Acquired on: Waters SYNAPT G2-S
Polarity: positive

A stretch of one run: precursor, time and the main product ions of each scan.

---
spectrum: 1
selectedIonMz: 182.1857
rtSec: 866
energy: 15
peak_mz: [96.0607,98.0884,122.0916,141.9795,153.0611,182.1881]
i: [18,20,24,65,27,100]

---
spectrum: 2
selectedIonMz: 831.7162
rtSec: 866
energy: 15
peak_mz: [147.0590,207.0263,221.0812,266.9965,281.0496,282.0534,341.0216,355.0739,356.0747,357.0691,357.0798,401.9908,403.7789,416.0510,429.0966,430.0985,472.6707,831.7183]
i: [16,13,31,17,68,13,17,94,28,7,9,7,12,6,14,9,6,100]

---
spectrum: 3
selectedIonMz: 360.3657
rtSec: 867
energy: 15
peak_mz: [58.0571,65.0316,85.0918,91.0474,195.0911,227.2151,254.2483,264.1541,268.3004,269.3005,270.2985,284.1604,294.9788,299.9393,305.9898,330.9592,348.9269,360.3626]
i: [5,6,5,41,3,9,4,2,75,41,4,4,6,6,4,2,5,100]

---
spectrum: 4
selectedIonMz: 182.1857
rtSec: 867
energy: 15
peak_mz: [83.0777,100.1001,138.1021,164.0633,182.1847]
i: [100,59,30,39,77]

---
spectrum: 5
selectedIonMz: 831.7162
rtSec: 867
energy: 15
peak_mz: [73.0396,147.0604,176.8665,207.0256,221.0804,266.9963,280.0397,281.0498,281.0551,282.0520,341.0217,355.0721,356.0719,357.0658,400.9923,415.0457,416.0405,831.7190]
i: [21,17,9,9,47,29,8,69,22,18,40,100,28,18,10,15,11,91]

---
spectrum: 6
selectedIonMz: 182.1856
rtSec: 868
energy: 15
peak_mz: [65.0298,97.0693,122.0652,122.0774,138.0829,142.0389,152.0569,157.0947,164.0410,175.0650,182.1872]
i: [16,16,19,33,32,14,21,37,29,20,100]

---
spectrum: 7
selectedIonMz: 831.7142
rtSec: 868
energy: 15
peak_mz: [147.0613,207.0296,221.0813,266.9971,267.9995,281.0502,282.0525,341.0218,355.0738,356.0727,357.0657,357.0762,415.0413,429.0961,505.1175,711.0762,819.8144,831.7135]
i: [25,18,33,14,7,51,10,39,95,35,6,6,7,14,7,20,7,100]

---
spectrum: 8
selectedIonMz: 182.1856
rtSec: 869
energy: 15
peak_mz: [83.0788,106.0569,122.0750,125.0982,168.1084,182.1882]
i: [100,27,25,47,36,47]

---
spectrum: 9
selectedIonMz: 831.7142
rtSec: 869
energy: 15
peak_mz: [147.0594,221.0810,266.9938,266.9997,281.0487,282.0492,283.0480,341.0191,342.0260,355.0738,356.0734,357.0722,400.9864,478.0080,607.8244,694.2583,819.4251,831.7169]
i: [19,36,12,12,47,10,7,47,10,90,14,19,11,7,8,10,7,100]

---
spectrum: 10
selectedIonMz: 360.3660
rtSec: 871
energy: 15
peak_mz: [84.0362,91.0470,117.0641,145.0825,198.0974,199.1262,214.1389,268.2983,269.3019,270.9909,274.2050,277.2355,284.1677,296.9175,327.9724,344.2605,360.3644,360.3702]
i: [3,22,5,2,2,2,1,42,12,3,1,2,3,2,2,2,100,49]

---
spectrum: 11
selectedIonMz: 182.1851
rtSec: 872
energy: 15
peak_mz: [123.0841,137.1012,157.0784,182.1865]
i: [8,20,19,100]

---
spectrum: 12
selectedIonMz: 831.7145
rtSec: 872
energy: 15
peak_mz: [73.0408,147.0596,207.0286,221.0811,266.9979,269.9938,281.0503,282.0519,326.9647,341.0192,355.0735,356.0780,357.0685,400.9889,415.0399,486.3492,503.1163,831.7138]
i: [8,15,6,34,21,7,59,9,13,32,74,26,7,10,9,14,10,100]

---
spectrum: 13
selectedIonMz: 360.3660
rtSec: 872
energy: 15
peak_mz: [77.0220,91.0467,95.0684,146.0626,147.0690,170.0941,195.0910,209.1819,231.7827,252.1752,267.8430,268.3000,269.2838,269.3009,269.3104,298.9194,346.2765,360.3663]
i: [2,16,1,2,2,2,2,2,2,1,3,46,1,9,2,3,1,100]

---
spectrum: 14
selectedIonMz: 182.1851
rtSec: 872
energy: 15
peak_mz: [98.0625,109.9900,137.1048,165.0993,182.1865]
i: [10,6,11,23,100]

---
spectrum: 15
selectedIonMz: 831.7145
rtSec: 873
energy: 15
peak_mz: [73.0374,133.0959,147.0598,207.0246,221.0799,266.9989,268.9954,281.0505,282.0513,326.9690,341.0203,355.0727,356.0735,356.0806,357.0708,415.0431,429.0969,831.7137]
i: [6,8,10,8,19,16,5,40,14,4,25,57,17,6,13,7,14,100]

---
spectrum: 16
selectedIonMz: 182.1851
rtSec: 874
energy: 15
peak_mz: [136.1070,148.0548,160.0552,160.0915,165.0959,182.1865]
i: [20,15,8,17,21,100]

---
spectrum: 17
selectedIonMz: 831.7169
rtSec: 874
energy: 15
peak_mz: [147.0594,149.0420,207.0269,221.0821,266.9958,281.0450,281.0504,282.0505,283.0441,341.0204,342.0222,355.0713,356.0733,357.0699,417.0397,429.0968,503.1179,831.7176]
i: [6,4,12,22,17,7,20,5,4,11,4,49,9,5,5,4,6,100]

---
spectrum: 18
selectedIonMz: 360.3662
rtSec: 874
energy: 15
peak_mz: [58.0582,91.0471,92.0526,96.0599,170.0953,179.1099,206.0589,244.9184,268.2909,268.2999,269.2974,269.3082,270.3124,283.1363,332.8144,333.1172,343.7484,360.3661]
i: [3,7,4,1,2,3,3,1,5,27,11,1,1,3,2,1,3,100]

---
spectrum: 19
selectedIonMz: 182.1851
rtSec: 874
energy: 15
peak_mz: [83.0794,165.0950,182.1817,182.1858]
i: [20,23,30,100]

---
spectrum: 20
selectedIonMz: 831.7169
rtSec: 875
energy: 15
peak_mz: [73.0393,147.0605,207.0282,221.0804,225.0399,266.9927,267.0015,281.0476,281.0571,283.0463,336.0741,341.0203,355.0718,356.0735,357.0684,415.0446,430.0994,831.7149]
i: [9,7,11,14,5,6,13,27,12,5,5,21,83,12,12,6,7,100]

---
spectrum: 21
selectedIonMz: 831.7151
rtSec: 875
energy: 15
peak_mz: [207.0254,207.0303,208.0325,221.0802,222.0822,266.9960,281.0488,282.0556,326.9655,341.0231,355.0725,356.0682,400.9901,415.0410,429.0999,430.0969,503.1207,831.7129]
i: [6,8,5,24,6,18,37,10,6,6,83,15,8,5,6,5,6,100]

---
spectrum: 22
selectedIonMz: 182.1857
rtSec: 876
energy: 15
peak_mz: [123.0378,137.1023,138.1218,139.0503,182.1846]
i: [28,17,8,17,100]

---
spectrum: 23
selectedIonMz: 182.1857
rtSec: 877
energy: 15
peak_mz: [83.0775,112.0686,121.0724,135.1095,137.0991,167.0670,182.1854]
i: [29,26,19,25,11,18,100]

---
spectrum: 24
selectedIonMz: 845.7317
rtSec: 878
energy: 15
peak_mz: [66.9867,167.1375,176.8693,211.0169,222.0780,245.2272,285.2437,550.6109,577.3493,577.5376,581.6804,640.5043,769.4442,774.5780,789.4777,804.0834,842.9578,845.7321]
i: [1,1,2,2,2,1,1,1,2,5,1,1,1,1,2,1,1,100]

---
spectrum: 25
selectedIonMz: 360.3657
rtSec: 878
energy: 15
peak_mz: [83.0427,91.0474,92.0494,121.0940,227.2127,234.1848,264.1003,268.2968,268.3068,269.3020,270.3062,274.8497,305.1569,341.0167,342.0153,344.7157,357.8122,360.3665]
i: [2,39,2,2,1,2,2,56,10,8,3,2,4,2,4,2,2,100]

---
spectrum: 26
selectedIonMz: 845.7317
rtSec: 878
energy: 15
peak_mz: [129.0930,249.1575,456.4714,488.8349,516.2137,516.6753,534.6647,549.4969,549.5104,606.6257,627.6115,638.5513,645.7225,673.0786,689.5975,698.6728,830.5874,845.7312]
i: [1,1,1,1,1,1,1,1,1,1,2,1,1,1,1,1,1,100]

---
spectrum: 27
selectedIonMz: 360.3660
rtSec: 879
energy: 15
peak_mz: [91.0462,92.0515,96.0941,148.1094,167.9379,169.0703,189.0704,268.3005,268.3080,269.3035,270.2997,283.3540,288.1823,332.0272,332.8964,336.0699,354.2342,360.3660]
i: [14,3,2,3,3,4,3,51,8,8,3,3,9,3,6,3,3,100]

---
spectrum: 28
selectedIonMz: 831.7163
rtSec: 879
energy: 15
peak_mz: [73.0401,77.9565,147.0578,207.0271,221.0809,266.9954,281.0508,282.0464,282.0520,283.0443,283.0549,341.0215,355.0727,356.0728,357.0716,415.0423,757.5645,831.7158]
i: [3,6,3,3,5,10,21,3,4,3,3,9,26,13,4,5,2,100]

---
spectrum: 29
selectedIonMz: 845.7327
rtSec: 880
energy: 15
peak_mz: [272.8857,326.9736,329.3174,435.2497,504.3602,555.3171,563.5596,575.5191,616.4653,638.8074,643.3954,716.5188,735.5033,762.1740,794.3762,826.0095,845.7262,845.7409]
i: [2,2,2,2,3,2,2,3,2,5,2,2,2,2,2,3,100,63]

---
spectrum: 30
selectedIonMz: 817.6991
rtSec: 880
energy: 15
peak_mz: [103.0232,176.8672,192.1026,270.1540,323.1263,409.0233,507.6866,520.2248,523.2939,547.4858,549.4979,561.7977,590.8067,608.6324,651.3277,714.7089,795.3975,817.6965]
i: [1,2,1,2,30,2,2,2,2,1,2,2,2,2,2,2,3,100]

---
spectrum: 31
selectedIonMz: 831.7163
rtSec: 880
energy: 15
peak_mz: [89.0565,147.0584,207.0293,221.0808,222.0811,266.9958,281.0510,282.0504,327.9692,341.0189,355.0730,356.0746,357.0661,400.9924,402.9862,415.0406,430.0898,831.7176]
i: [3,7,9,17,5,15,28,7,5,8,39,20,6,7,3,7,5,100]

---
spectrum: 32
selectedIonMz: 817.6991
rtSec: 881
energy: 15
peak_mz: [103.0323,129.0945,131.0616,177.1571,181.0917,221.0809,269.1649,374.7992,417.0380,470.3997,539.0173,547.4867,549.5048,564.5745,628.2576,646.6393,703.4176,817.6975]
i: [1,1,1,2,1,1,2,1,1,2,1,1,2,1,1,2,2,100]

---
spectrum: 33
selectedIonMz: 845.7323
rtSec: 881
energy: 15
peak_mz: [183.1885,244.2057,257.2274,260.1303,321.8410,340.2172,400.0196,453.9812,466.0363,524.3038,551.5056,591.6027,622.4546,632.4620,690.7007,799.3473,801.9830,845.7339]
i: [1,1,1,1,1,1,1,1,1,1,1,1,1,1,1,1,1,100]

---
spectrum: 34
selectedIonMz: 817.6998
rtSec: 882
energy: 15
peak_mz: [87.0385,148.1711,282.0567,282.2770,435.0130,435.2133,502.5899,549.5024,591.5919,606.3683,640.4160,657.7418,741.3539,758.6920,778.4397,802.1696,805.8055,817.6988]
i: [1,3,2,2,2,1,2,3,1,3,2,2,2,1,2,2,2,100]

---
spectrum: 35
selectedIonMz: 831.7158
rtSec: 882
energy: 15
peak_mz: [147.0598,207.0291,221.0782,221.0835,222.0817,266.9990,281.0506,282.0483,326.9646,341.0166,341.0256,355.0734,356.0709,357.0707,400.9902,415.0464,429.0958,831.7167]
i: [5,7,7,8,4,8,14,12,4,13,5,51,5,10,5,5,6,100]

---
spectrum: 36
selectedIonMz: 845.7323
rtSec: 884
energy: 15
peak_mz: [91.0465,204.1034,236.1620,395.2701,455.0457,500.5216,537.4166,549.8205,575.5143,587.1498,592.5984,609.6259,702.6398,740.6390,825.5135,836.1958,843.7114,845.7363]
i: [2,3,2,2,2,1,1,2,2,2,2,3,2,3,2,2,2,100]

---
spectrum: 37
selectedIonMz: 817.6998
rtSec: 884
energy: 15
peak_mz: [57.0643,149.1276,163.1398,176.8714,177.8757,202.0804,222.0852,290.1080,404.7821,549.4997,588.6676,633.8162,642.5765,660.6227,661.8223,750.3635,770.9543,817.6994]
i: [3,1,2,4,1,2,1,1,1,2,2,2,2,1,1,2,2,100]

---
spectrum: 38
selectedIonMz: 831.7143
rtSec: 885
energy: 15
peak_mz: [147.0582,207.0300,221.0825,222.0849,266.9950,281.0514,282.0512,341.0219,342.0154,355.0712,356.0727,357.0749,400.9821,400.9895,416.0451,429.0926,659.9948,831.7136]
i: [4,4,16,6,10,41,10,12,4,50,18,7,4,5,4,4,6,100]

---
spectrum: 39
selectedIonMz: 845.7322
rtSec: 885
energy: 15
peak_mz: [208.1741,455.3254,549.3439,568.4601,577.5276,616.6577,619.6617,666.3735,717.5505,737.3956,744.7557,755.3590,767.7756,778.7721,788.3185,789.0883,839.6691,845.7316]
i: [1,1,1,1,1,1,1,1,2,3,1,1,1,1,1,1,1,100]

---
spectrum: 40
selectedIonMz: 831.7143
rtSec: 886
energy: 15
peak_mz: [73.0388,147.0594,221.0797,266.9930,267.9920,281.0480,282.0482,328.9709,341.0183,355.0717,356.0732,357.0690,357.0758,370.1251,402.9923,417.0425,429.1001,831.7153]
i: [5,8,27,6,4,24,8,3,8,42,9,8,6,4,3,4,5,100]

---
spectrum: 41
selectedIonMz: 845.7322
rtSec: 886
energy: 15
peak_mz: [177.1605,235.0868,298.0995,423.3116,489.0595,491.4038,549.5110,569.3617,575.4617,606.7946,628.3168,683.3566,721.1992,743.7953,819.9187,824.4651,833.2687,845.7335]
i: [1,1,1,2,1,1,1,1,1,1,3,1,2,1,2,1,1,100]

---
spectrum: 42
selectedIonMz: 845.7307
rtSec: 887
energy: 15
peak_mz: [108.8566,339.1950,407.1379,469.0568,504.7271,514.6849,532.3794,538.2895,561.8700,575.5257,580.6802,608.6185,653.9362,682.8204,767.5131,785.7073,830.3000,845.7311]
i: [6,1,1,1,1,1,4,1,1,2,2,1,1,2,1,1,1,100]

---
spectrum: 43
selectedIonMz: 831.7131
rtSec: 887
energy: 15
peak_mz: [207.0279,221.0801,222.0860,266.9957,267.9973,281.0504,282.0508,283.0457,341.0219,355.0714,356.0742,357.0736,400.9890,401.9883,415.0396,416.0405,814.6548,831.7145]
i: [12,16,5,10,5,18,8,5,8,53,17,6,6,4,9,4,4,100]

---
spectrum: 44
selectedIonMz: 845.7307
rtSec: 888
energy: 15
peak_mz: [102.0399,120.0745,176.8724,221.0845,294.1415,516.3617,561.5178,575.5187,578.4969,590.7440,595.1967,639.0397,660.9434,739.8129,743.0156,815.9027,831.0915,845.7319]
i: [1,1,2,1,1,1,2,1,1,1,2,1,1,1,1,2,1,100]

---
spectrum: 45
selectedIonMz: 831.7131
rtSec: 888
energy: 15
peak_mz: [73.0396,147.0585,148.0608,207.0289,221.0802,266.9987,281.0479,282.0498,341.0191,342.0244,355.0727,356.0722,357.0728,400.9897,415.0445,429.1008,504.1184,831.7183]
i: [4,7,3,7,20,10,26,4,9,4,41,26,12,5,4,3,3,100]

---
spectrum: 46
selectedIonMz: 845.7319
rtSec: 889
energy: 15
peak_mz: [57.9405,135.1103,176.8714,346.9632,494.1563,495.3473,527.4362,548.7345,577.5243,716.2898,743.9760,764.1595,786.2827,805.4964,811.6432,813.9113,828.7400,845.7307]
i: [1,2,1,1,1,2,1,1,1,1,1,1,1,1,1,1,1,100]

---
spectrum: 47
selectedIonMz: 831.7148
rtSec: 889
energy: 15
peak_mz: [73.0401,147.0606,207.0271,221.0799,222.0827,266.9988,281.0503,282.0464,341.0206,342.0190,355.0717,356.0715,357.0697,400.9841,415.0388,503.1197,527.6702,831.7134]
i: [3,5,9,16,4,6,26,3,10,3,42,10,5,3,4,4,2,100]

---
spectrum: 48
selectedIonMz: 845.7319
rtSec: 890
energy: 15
peak_mz: [73.0388,295.0983,382.7047,502.7936,549.5022,550.4984,554.0460,577.5350,592.5908,659.8418,761.5314,793.0388,803.3574,829.6564,830.7091,840.1351,843.7179,845.7330]
i: [1,1,1,1,2,1,1,1,2,2,2,1,1,1,1,1,1,100]

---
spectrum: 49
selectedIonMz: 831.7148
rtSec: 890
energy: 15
peak_mz: [147.0591,207.0268,221.0793,266.9987,267.9982,281.0507,282.0510,341.0189,342.0189,355.0730,356.0693,356.0768,357.0726,415.0441,417.0439,429.0953,460.9629,831.7134]
i: [8,9,22,16,5,39,6,12,4,50,10,13,9,12,3,8,4,100]

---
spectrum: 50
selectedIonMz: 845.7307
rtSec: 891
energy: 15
peak_mz: [117.0833,151.9587,190.1009,396.8934,499.4507,506.6765,560.2878,578.5302,581.1268,585.6157,600.2623,656.0805,706.3751,720.4818,739.8359,761.7635,763.2676,845.7313]
i: [2,4,2,2,1,1,3,2,2,2,1,1,2,2,1,1,1,100]

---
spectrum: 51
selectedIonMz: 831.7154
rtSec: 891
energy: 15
peak_mz: [147.0617,207.0284,221.0792,222.0773,229.1154,266.9991,268.0017,281.0501,282.3104,341.0193,341.0282,355.0719,356.0733,357.0684,400.9881,415.0381,429.0957,831.7150]
i: [17,18,19,8,4,14,5,55,4,8,4,64,21,10,9,4,8,100]

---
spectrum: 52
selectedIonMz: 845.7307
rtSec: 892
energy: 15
peak_mz: [119.0770,176.8710,326.1005,526.5046,547.5002,596.1609,635.6634,664.1194,709.2129,714.4951,742.5905,743.6464,745.9208,758.0317,759.0263,797.5853,808.6456,845.7277]
i: [2,1,4,1,1,2,1,1,2,1,1,2,1,1,2,1,1,100]

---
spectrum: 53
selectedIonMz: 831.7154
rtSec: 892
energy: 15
peak_mz: [147.0605,207.0274,221.0809,222.0794,266.9960,281.0489,282.0505,283.0470,341.0104,341.0215,342.0205,355.0710,356.0713,357.0703,415.0405,416.0419,831.7098,831.7246]
i: [15,7,28,8,12,42,7,6,6,15,6,64,19,6,9,7,100,35]

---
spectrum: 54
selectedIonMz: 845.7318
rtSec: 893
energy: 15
peak_mz: [176.8656,177.7882,281.9717,322.2278,322.8324,370.2117,511.3068,539.3255,549.4912,559.5281,624.3852,676.5444,726.7646,760.7512,772.6718,814.6225,830.7059,845.7308]
i: [1,10,2,1,2,2,3,1,2,2,2,2,1,2,1,3,3,100]

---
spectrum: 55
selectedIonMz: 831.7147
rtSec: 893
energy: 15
peak_mz: [207.0285,221.0807,266.9958,267.0024,267.9991,281.0509,295.0994,299.2856,341.0187,355.0668,355.0733,356.0757,357.0702,400.9926,415.0424,429.0939,430.0930,831.7151]
i: [8,11,14,12,4,39,5,5,15,19,51,19,8,5,11,7,8,100]

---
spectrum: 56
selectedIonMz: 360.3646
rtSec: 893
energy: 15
peak_mz: [91.0474,92.0519,117.0608,152.9310,256.2694,268.2971,269.3033,270.2987,270.3098,271.9868,302.8297,319.3983,322.0871,342.0144,358.7737,360.3659]
i: [28,3,2,1,2,50,13,1,4,2,1,2,3,2,2,100]

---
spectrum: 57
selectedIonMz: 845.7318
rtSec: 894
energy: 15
peak_mz: [108.0762,133.0791,266.9941,340.2940,428.1194,501.9103,525.3411,553.0540,569.2234,575.5258,577.5434,636.3090,681.1965,770.2290,781.7154,787.7208,798.3781,845.7302]
i: [2,2,2,1,1,1,1,1,1,1,1,1,1,1,1,3,1,100]

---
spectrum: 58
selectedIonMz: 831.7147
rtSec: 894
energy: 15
peak_mz: [73.0390,147.0587,221.0807,266.9922,267.0027,267.9985,281.0474,282.0489,326.9657,355.0721,356.0708,357.0735,400.9842,415.0348,429.0903,503.1201,552.5453,831.7136]
i: [10,16,33,10,8,13,47,15,9,75,24,9,9,8,10,8,10,100]

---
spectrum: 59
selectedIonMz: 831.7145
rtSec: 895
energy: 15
peak_mz: [73.0396,118.8966,147.0586,207.0309,208.0273,221.0745,221.0796,266.9984,281.0447,281.0513,341.0182,342.0172,355.0721,356.0741,357.0711,400.9916,416.0390,831.7105]
i: [6,19,11,6,6,10,23,17,10,42,20,5,49,23,9,7,6,100]

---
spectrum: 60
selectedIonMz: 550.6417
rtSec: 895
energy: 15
peak_mz: [97.0563,97.0932,103.0462,207.0641,247.9980,298.3358,298.3479,299.3494,405.2769,415.8963,419.2024,427.3693,492.9628,519.9089,530.4199,530.5469,548.4390,550.6429]
i: [1,2,3,2,3,3,8,1,1,4,1,3,1,3,2,1,1,100]

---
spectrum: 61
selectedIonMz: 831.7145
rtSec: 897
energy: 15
peak_mz: [147.0618,207.0276,221.0816,235.0818,266.9981,267.9960,281.0496,282.0497,326.9685,341.0214,342.0186,355.0733,356.0746,357.0695,415.0485,416.0419,547.2635,831.7156]
i: [7,8,23,7,34,6,46,11,7,27,9,100,24,7,16,6,6,73]

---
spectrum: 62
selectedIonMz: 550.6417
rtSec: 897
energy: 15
peak_mz: [133.0781,160.8997,177.1321,201.1137,214.2509,220.7915,298.3442,299.2590,299.3542,341.0606,382.1466,416.9818,426.3577,470.7043,503.9231,511.7214,541.8760,550.6435]
i: [1,1,1,1,1,3,5,1,5,1,2,1,1,1,1,2,2,100]

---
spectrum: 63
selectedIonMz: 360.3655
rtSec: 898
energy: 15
peak_mz: [91.0465,92.0499,97.1121,118.0846,142.0772,158.0781,217.0979,234.1469,238.0829,268.2972,269.3014,290.1900,291.1236,301.7224,308.0485,310.1709,333.9615,360.3659]
i: [9,1,5,1,1,1,1,1,2,29,17,1,1,1,1,1,1,100]

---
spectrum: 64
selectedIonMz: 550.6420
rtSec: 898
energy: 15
peak_mz: [55.0467,67.0474,69.0741,83.0779,105.0617,119.9991,207.1086,296.3248,298.3383,298.3471,299.3475,299.3577,300.3544,370.9679,419.1269,453.2515,517.1074,550.6413]
i: [2,1,3,1,1,1,1,1,2,6,1,5,1,1,2,2,1,100]

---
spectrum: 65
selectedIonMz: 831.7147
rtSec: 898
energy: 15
peak_mz: [147.0599,207.0288,221.0830,266.9994,281.0490,282.0516,326.9671,341.0197,355.0724,356.0726,400.9895,415.0406,416.0399,504.1203,563.5283,686.4521,817.0453,831.7178]
i: [8,6,39,19,52,8,7,17,86,21,10,14,6,6,6,6,8,100]

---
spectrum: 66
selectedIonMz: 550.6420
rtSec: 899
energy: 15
peak_mz: [95.0782,114.0501,123.1128,220.8526,239.2329,283.2691,292.2975,298.3493,299.3482,306.0109,313.8288,345.0832,345.2208,420.7569,468.1169,509.5573,537.3391,550.6447]
i: [1,2,1,1,1,1,1,7,3,2,1,2,1,1,1,2,1,100]

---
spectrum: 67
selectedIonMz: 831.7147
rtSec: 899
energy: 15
peak_mz: [147.0584,207.0285,221.0811,222.0831,266.9980,281.0493,282.0520,326.9678,341.0175,342.0168,355.0715,356.0692,356.0767,357.0651,357.0763,415.0435,429.0947,831.7162]
i: [8,6,19,10,18,43,16,12,16,6,70,22,20,8,6,9,13,100]
